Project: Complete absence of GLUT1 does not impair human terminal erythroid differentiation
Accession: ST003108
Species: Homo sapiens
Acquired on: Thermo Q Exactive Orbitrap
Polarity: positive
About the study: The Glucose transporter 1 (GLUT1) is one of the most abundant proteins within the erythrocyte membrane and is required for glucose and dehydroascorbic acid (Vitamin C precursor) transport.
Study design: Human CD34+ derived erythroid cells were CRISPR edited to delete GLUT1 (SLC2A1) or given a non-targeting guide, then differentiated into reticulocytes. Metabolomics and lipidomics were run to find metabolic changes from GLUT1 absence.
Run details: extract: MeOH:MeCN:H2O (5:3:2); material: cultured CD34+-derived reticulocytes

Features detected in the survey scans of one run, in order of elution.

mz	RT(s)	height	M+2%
508.1881	285	7.3e3	-
156.9746	285	8.9e3	-
182.1175	285	8.8e3	-
137.0596	285	8.5e3	-
197.1536	285	8.4e3	-
703.2132	286	7.7e3	-
743.1934	286	1.1e4	-
230.8899	286	1.1e4	-
521.1356	286	7.8e3	-
538.1624	287	9.6e3	-
213.1595	287	9.1e3	-
173.1172	287	8.7e3	-
90.0088	288	2.1e4	-
153.9590	288	8.6e3	-
78.5012	288	8.8e3	-
152.0705	288	8.2e3	-
555.1757	288	7.8e3	-
172.1695	289	8.5e3	-
141.0658	289	8.2e3	-
508.1878	289	8.0e3	-
115.0869	289	6.9e3	-
184.9692	290	9.0e3	-
70.5151	291	1.1e4	-
101.0238	291	7.6e3	-
97.0099	292	9.6e3	-
179.1067	292	9.4e3	-
135.9258	292	7.6e3	-
289.9656	292	9.5e3	-
313.2732	292	9.5e3	-
142.0863	292	8.0e3	-
101.0120	292	8.0e3	-
155.0703	292	7.9e3	-
258.8859	293	7.5e3	-
113.0349	293	6.9e3	-
78.5012	293	7.8e3	-
538.1632	294	9.5e3	-
151.9496	294	9.5e3	-
159.0834	294	7.2e3	-
684.2023	294	8.7e3	-
264.8726	294	7.7e3	-
110.1049	295	8.9e3	-
221.0842	295	7.9e3	-
70.5151	296	1.0e4	-
611.1846	296	8.6e3	-
146.0810	297	7.1e3	-
